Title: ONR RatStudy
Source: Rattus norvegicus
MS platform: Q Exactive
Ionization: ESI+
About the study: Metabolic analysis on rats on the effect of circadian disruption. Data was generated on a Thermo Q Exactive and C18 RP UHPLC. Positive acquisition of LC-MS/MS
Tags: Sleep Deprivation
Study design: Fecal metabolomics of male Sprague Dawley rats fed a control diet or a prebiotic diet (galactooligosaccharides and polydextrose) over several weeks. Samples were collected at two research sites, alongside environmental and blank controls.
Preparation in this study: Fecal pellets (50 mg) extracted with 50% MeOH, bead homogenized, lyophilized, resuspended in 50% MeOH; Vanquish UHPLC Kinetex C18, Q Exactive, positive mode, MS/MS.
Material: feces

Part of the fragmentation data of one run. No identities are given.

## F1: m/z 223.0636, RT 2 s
58.0655	8
102.9480	5
113.9636	7
114.9481	6
119.0492	7
132.9586	9
137.9640	19
141.9588	8
149.0234	6
153.9590	9
155.9747	85
156.9827	38
159.9459	9
159.9688	6
163.0391	3
174.9932	19
177.9564	61
178.1226	5
182.9615	9
200.0169	3
200.9723	100
223.0633	4

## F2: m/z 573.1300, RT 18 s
98.9753	5
156.0421	7
158.9965	6
170.9965	6
173.0120	5
185.0123	7
194.9964	7
201.0070	9
203.0221	6
213.0069	5
219.0179	5
231.0176	5
249.0279	7
291.0384	13
293.0537	17
309.0488	14
311.0644	13
365.0822	9
446.1111	6
455.1071	7
527.1282	100
528.1318	21

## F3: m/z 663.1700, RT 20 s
85.0286	10
136.0618	14
158.9967	13
170.9966	10
173.0124	12
185.0120	11
194.9963	10
201.0071	14
203.0224	13
249.0280	10
291.0384	16
293.0538	99
294.0572	9
309.0495	20
311.0643	91
339.0601	100
340.0636	10
365.0752	13
454.0999	16
455.1068	25
617.1600	65
618.1629	18

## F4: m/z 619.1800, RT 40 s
136.9249	5
259.9706	5
299.1096	12
357.1002	5
619.1840	100

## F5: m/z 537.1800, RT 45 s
91.0574	7
108.8779	5
140.0682	100
149.0448	7
167.0555	34
187.8688	6
299.0608	58
300.0618	11
344.8419	7
344.9797	7
537.1771	49

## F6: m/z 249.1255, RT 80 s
81.0701	5
86.0965	5
109.0648	10
127.0755	7
137.0597	100
146.0598	19
151.0754	3
155.0703	43
158.0964	3
161.0962	12
172.0756	14
173.0809	37
178.0613	12
186.0665	12
190.0861	20
191.0902	4
204.0766	5
231.1128	4
232.0724	46
232.0965	7
233.0841	76
249.1249	5

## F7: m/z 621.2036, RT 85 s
51.9886	5
89.0604	7
94.1284	6
176.0933	7
262.2727	7
609.2872	7
621.1993	100

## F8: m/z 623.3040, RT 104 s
225.0737	17
241.0951	6
421.2199	100
422.2235	23

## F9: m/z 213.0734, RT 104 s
55.0548	5
69.0702	5
70.0654	5
72.0810	7
81.0701	5
84.0810	9
86.0964	8
93.0701	5
95.0490	7
95.0856	5
107.0856	6
127.0367	9
131.0855	5
141.0005	11
149.0962	7
158.0267	6
166.1228	11
167.0705	5
177.0912	6
194.1181	4
195.1008	6
213.0735	100

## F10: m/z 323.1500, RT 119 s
55.0548	2
70.0655	4
72.0811	4
74.9902	7
83.0493	13
84.0809	4
86.0966	10
110.0713	2
120.0808	3
122.0714	4
129.1021	3
131.0525	100
132.0559	6
143.1177	3
181.0974	9
193.1084	71
194.1119	7
323.1515	6

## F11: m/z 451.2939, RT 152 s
70.0655	3
72.0811	4
84.0809	2
86.0965	4
107.0492	2
120.0808	4
126.0913	4
130.0864	3
137.0596	4
147.1127	8
180.1019	100
181.1055	10
305.1851	11
306.1888	2

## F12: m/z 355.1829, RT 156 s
55.0552	3
83.0857	6
112.0758	3
126.0914	15
136.0757	3
138.0548	2
166.0499	2
170.0813	4
180.0655	6
184.0606	2
196.0969	100
197.1002	12
198.0761	14
199.0821	2
212.0918	10
237.1602	4

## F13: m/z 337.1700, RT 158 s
81.0701	5
83.0857	4
93.0699	4
95.0855	5
107.0856	4
119.0855	4
121.1013	4
124.0757	12
126.0913	8
136.0755	10
145.1012	4
148.0756	6
150.0913	14
159.1168	5
164.0707	100
165.0742	10
166.0863	9
182.0812	96
183.0847	10
194.0813	6
201.1273	4
319.1548	4

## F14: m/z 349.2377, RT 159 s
81.0701	20
89.0597	18
93.0698	15
95.0855	22
105.0698	18
107.0855	21
109.1011	15
119.0856	19
121.1011	17
131.0854	15
133.1011	17
145.1012	21
147.1169	20
239.1797	18
267.1743	23
285.1844	32
295.2056	17
303.1945	32
313.2160	20
331.1906	28
331.2274	19
349.2384	100

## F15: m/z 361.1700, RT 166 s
69.0702	2
81.0701	2
86.0966	2
93.0700	2
95.0855	2
107.0855	2
110.0601	2
119.0855	2
121.1013	2
128.0706	3
146.0812	2
148.0733	5
151.0391	2
204.0632	43
205.0673	5
218.0789	2
289.1793	2
312.1795	3
326.1959	6
330.1911	3
344.2072	12
361.1733	100

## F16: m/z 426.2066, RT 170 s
126.0912	4
147.0440	20
148.0473	3
180.1019	100
181.1054	11
302.1378	2
305.1854	7
409.2721	2

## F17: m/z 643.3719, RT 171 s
95.0855	3
108.0808	4
124.0756	4
138.0913	13
166.0863	36
167.0905	3
168.1019	8
180.1019	100
181.1053	9
245.1647	19
246.1680	3
287.1747	2
305.1852	99
306.1889	16

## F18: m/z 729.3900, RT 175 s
70.0654	3
86.0966	4
120.0808	2
148.0733	2
164.0703	5
180.1021	3
182.0811	9
204.0632	18
361.1735	100
362.1777	21
373.1989	2
391.2137	18
392.2162	3

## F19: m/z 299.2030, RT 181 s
95.0855	3
105.0699	5
107.0492	85
107.0854	3
108.0524	6
121.0648	4
121.1011	3
131.0856	3
133.0648	100
134.0681	10
145.0648	11
145.1011	5
147.1168	3
149.0598	9
159.0806	5
235.1119	4
245.0961	7
253.1954	6
263.1064	18
264.1098	4
281.1167	11
299.2014	12

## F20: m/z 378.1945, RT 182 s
119.0855	2
133.1011	9
145.1011	4
159.1168	4
215.1796	100
216.1829	19
261.1846	4
297.1511	17
298.1543	3
313.1617	2
343.1572	5

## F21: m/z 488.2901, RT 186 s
110.0713	7
166.0863	3
168.1019	2
178.0975	22
180.1017	3
184.1080	7
196.1080	100
197.1116	8
345.1446	9
346.1485	2
488.2877	22

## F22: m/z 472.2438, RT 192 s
124.0756	6
168.0656	5
180.1019	100
181.1053	10
303.1696	29
304.1728	6
347.1602	27
348.1635	6
472.2431	4

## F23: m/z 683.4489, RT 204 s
95.0856	4
145.1012	13
157.1012	3
175.1118	29
176.1152	4
189.1273	4
251.1794	23
252.1826	6
253.1951	5
269.1897	100
270.1931	26
271.2050	7
297.1843	19
297.2201	5
298.1877	5
315.1950	27
315.2317	7
316.1993	8
333.2051	7
333.2425	9
351.2159	5
351.2534	9

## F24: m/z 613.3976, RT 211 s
83.0857	2
122.0964	17
126.0913	6
164.1070	10
180.1019	22
181.1064	5
182.1176	100
183.1210	9
247.1803	19
248.1836	3
261.1842	2
289.1903	5
303.1700	2
304.1728	2
307.2010	65
308.2043	12
487.2636	2

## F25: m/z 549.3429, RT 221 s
227.1546	3
285.1588	2
299.1749	38
300.1824	100
301.1861	19
424.2594	8
425.2668	12
426.2715	4
549.3429	32

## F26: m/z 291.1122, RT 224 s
95.0856	2
123.0440	2
161.0598	11
162.0632	16
174.0630	2
188.0785	2
244.1416	3
245.1529	2
289.0967	100
291.1124	91

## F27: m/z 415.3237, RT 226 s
69.0702	51
81.0700	100
93.0699	52
95.0855	94
105.0699	53
107.0855	91
109.1012	99
119.0856	64
121.1012	78
123.1167	48
133.1011	83
145.1011	71
147.1168	86
159.1169	69
161.1326	60
173.1325	44
175.1482	50
185.1326	44
355.2998	54
379.3019	67
397.3141	100
415.3258	91

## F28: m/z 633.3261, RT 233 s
148.0733	5
255.1470	2
297.1566	11
315.1672	100
316.1708	16
341.1473	5
633.3256	14

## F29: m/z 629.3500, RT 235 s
83.0857	2
126.0913	6
154.0863	14
162.0918	3
166.0863	3
172.0970	6
180.1019	100
181.1053	11
208.0963	3
279.1726	4
301.1539	2
303.1693	3
305.1846	6
320.1483	3
333.1805	8
361.1767	2
444.2486	2
486.2602	13
487.2623	4
611.3447	4

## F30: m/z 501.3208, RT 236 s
59.0496	9
70.0654	6
81.0701	7
93.0698	7
95.0856	11
105.0699	5
107.0855	9
109.1012	11
112.0870	6
119.0854	6
121.1009	8
133.1010	5
135.1168	5
145.1010	6
147.1169	5
159.1169	5
411.2861	7
429.2981	9
447.2989	5
465.3032	5
483.3196	5
501.3217	100

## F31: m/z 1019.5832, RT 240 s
337.1771	31
338.1802	6
355.1882	100
356.1915	19

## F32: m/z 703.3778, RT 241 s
180.1020	10
251.1802	5
269.1897	13
270.1932	5
297.1847	4
315.1952	15
316.1974	5
331.1898	3
337.1772	35
338.1800	9
353.1732	23
353.2431	3
354.1771	5
355.1882	100
355.2437	8
356.1919	21
369.1683	8
370.1695	9
371.1872	62
372.1898	15
373.2000	19
374.2019	4

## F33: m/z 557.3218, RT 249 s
108.0807	10
126.0913	3
150.0913	8
168.1019	100
169.1055	9
180.1019	15
201.1271	3
219.1381	4
229.1223	9
247.1327	87
248.1360	13
265.1431	26
266.1465	4
275.1750	8
293.1854	68
294.1885	12

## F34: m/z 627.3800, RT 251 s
83.0860	3
107.0857	2
126.0912	7
150.0914	15
168.1026	3
180.1017	11
192.1017	68
193.1056	7
210.1124	100
211.1160	8
303.1704	3
331.1668	3
335.1960	42
336.1989	7

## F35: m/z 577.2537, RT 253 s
108.0807	3
121.0647	2
150.0913	2
165.0182	64
166.0216	4
168.1018	25
169.1052	2
180.1018	18
183.0287	49
184.0321	3
191.0337	5
285.0751	100
286.0785	16
293.1852	16
294.1883	2

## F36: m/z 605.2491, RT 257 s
83.0856	2
140.0681	4
166.0863	4
177.1272	3
207.1015	2
209.1045	3
263.1643	2
328.0812	5
329.0877	3
342.0972	3
360.1080	33
361.1107	5
449.1459	2
480.1653	100
481.1686	28
573.2236	3

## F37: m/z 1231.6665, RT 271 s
180.1019	3
224.0595	9
242.0700	4
331.1322	14
349.1436	100
350.1467	11
361.1437	4
367.1541	29
368.1572	4
372.1590	2
385.1436	10
456.2168	10
510.2273	13
511.2298	3
635.3122	6

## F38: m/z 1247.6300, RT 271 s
180.1019	35
181.1056	3
252.0311	3
333.1259	8
347.1051	15
348.1099	3
359.1053	22
360.1087	3
363.1201	3
364.1209	4
365.1158	100
366.1185	13
377.1161	6
388.1336	3
401.1161	3
472.1894	12
526.1990	4
651.2841	40
652.2885	11

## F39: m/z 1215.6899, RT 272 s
148.0732	17
202.0837	76
203.0871	5
315.1671	100
316.1706	12
327.1674	23
328.1704	3
619.3464	20
620.3497	5

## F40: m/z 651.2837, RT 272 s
105.0335	23
107.0492	33
180.1019	50
181.1051	6
213.0910	7
252.0313	7
267.0862	4
293.0938	4
305.0942	4
321.1266	3
329.0945	4
333.1259	10
347.1053	21
348.1085	3
359.1053	21
360.1091	3
365.1160	100
366.1190	17
377.1154	4
472.1890	11
526.2011	4
651.2821	19

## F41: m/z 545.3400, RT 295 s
67.0546	11
69.0702	11
81.0701	15
93.0698	14
95.0855	19
99.0804	12
107.0855	14
109.1013	17
119.0856	13
121.1011	11
123.1167	10
133.1012	12
135.1166	9
145.1010	13
147.1169	11
149.0963	9
187.1114	19
269.1898	9
299.1986	11
315.1967	12
527.3344	11
545.3445	100

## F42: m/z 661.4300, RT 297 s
67.0546	50
81.0700	100
93.0699	56
95.0856	89
99.0805	57
107.0856	74
109.1011	69
121.1012	57
125.0962	47
133.1011	51
145.1013	47
147.1167	50
173.1324	48
187.1119	79
277.2166	89
293.2104	69
295.2250	53
313.1792	76
315.1955	74
317.2126	54
331.1892	83
661.4388	52

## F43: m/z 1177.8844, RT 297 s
81.0700	3
121.1010	2
135.1167	5
147.1166	3
149.1324	3
161.1324	4
163.1481	2
175.1480	4
189.1636	3
195.1377	5
215.1794	6
221.1535	4
229.1949	3
243.2104	4
247.1689	4
261.1845	2
275.2000	3
321.2572	4
339.2682	11
357.2788	100
358.2820	17
375.2891	7

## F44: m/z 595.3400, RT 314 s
83.0857	5
95.0855	5
109.1013	5
153.1275	7
159.1171	5
170.0601	11
171.1381	10
180.1020	84
181.1056	9
188.0708	8
213.1644	5
245.1536	6
303.1699	33
304.1731	6
319.2429	5
337.2526	7
345.1812	13
355.2636	100
356.2668	9
373.2737	7
470.2650	7
595.3482	9

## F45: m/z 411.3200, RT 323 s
69.0703	13
81.0701	23
83.0857	10
89.0598	14
93.0700	10
95.0856	27
107.0855	14
109.1012	24
119.0856	10
121.1012	18
123.1168	11
133.1012	11
135.1169	16
147.1169	13
149.0962	100
149.1325	10
150.0997	10
159.1170	10
161.1327	11
215.1799	11
393.3157	18
411.3259	54

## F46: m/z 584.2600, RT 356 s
211.0864	3
227.1178	5
269.1038	3
271.1075	3
271.1436	3
286.1306	25
287.1341	4
299.1382	100
300.1417	10
584.2623	4

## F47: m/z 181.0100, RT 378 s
57.9354	3
98.9612	8
115.9643	2
116.9719	100
117.9795	4
125.9723	5
139.0978	3
139.9879	91
140.9958	19
148.9617	3
164.0819	7
171.9782	2

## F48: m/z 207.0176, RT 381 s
59.0497	13
73.0651	70
81.9112	2
88.0391	2
115.9640	100
116.0532	4
124.0870	9
125.0823	3
131.1069	2
132.1275	2
133.9746	26
138.9802	3
148.0871	3
149.0712	12
156.9906	3
165.1138	24
165.9912	12
166.0974	10
166.1173	2
184.0014	14
191.1421	3

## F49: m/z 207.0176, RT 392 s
59.0496	6
73.0651	39
115.9641	100
116.0531	2
124.0867	4
133.9746	34
148.0871	3
149.0715	6
156.9907	6
165.1131	12
165.9907	12
166.0974	5
184.0015	18

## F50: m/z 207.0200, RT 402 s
59.0496	5
73.0650	36
115.9641	100
116.9720	3
124.0869	2
133.9746	32
138.9794	2
149.0707	6
156.9907	6
165.1139	15
165.9908	9
166.0975	8
184.0013	18

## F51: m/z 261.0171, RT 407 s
91.1142	4
152.9848	22
170.9950	18
176.0005	62
178.9878	4
194.0111	100
195.0144	7
214.9836	4
217.0275	4
219.9903	5
233.9014	4
234.0779	5
238.0013	30

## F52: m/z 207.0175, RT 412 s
59.0496	4
73.0650	38
115.9640	100
133.9746	32
149.0709	5
156.9905	6
165.1141	11
165.9908	12
166.0973	7
184.0015	20

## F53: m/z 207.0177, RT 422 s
59.0498	7
73.0651	36
115.9641	100
124.0868	6
133.9746	30
149.0704	8
150.0663	2
156.9904	8
165.1137	14
165.9912	13
166.0975	7
184.0016	17

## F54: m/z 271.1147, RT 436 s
50.9709	3
92.9755	4
135.0030	4
162.9979	5
271.1153	100

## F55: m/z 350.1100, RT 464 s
121.9659	3
210.0093	2
227.0350	7
228.0192	4
229.0139	5
268.0615	100
269.0645	13
303.8848	2
309.0875	46
310.0925	6
350.1136	3

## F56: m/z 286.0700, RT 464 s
113.9636	22
116.9719	47
118.9673	22
139.9877	19
206.8877	92
207.8892	37
208.8832	30
224.8983	100
225.8993	46
226.8942	22
233.8999	64
234.8824	42
235.8696	26
235.8961	27
238.8795	27
240.9388	21
252.8931	29
261.8951	49
262.8754	65
263.8676	22
264.8726	19
280.8854	26

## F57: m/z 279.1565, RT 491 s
57.0704	22
84.9596	9
95.0857	2
149.0234	100
150.0265	8
167.0339	6
169.9332	2
213.9224	24
214.9236	3
228.9125	3
231.9333	6
236.9388	6
237.9086	8
254.8866	3
256.8835	2
256.9088	3
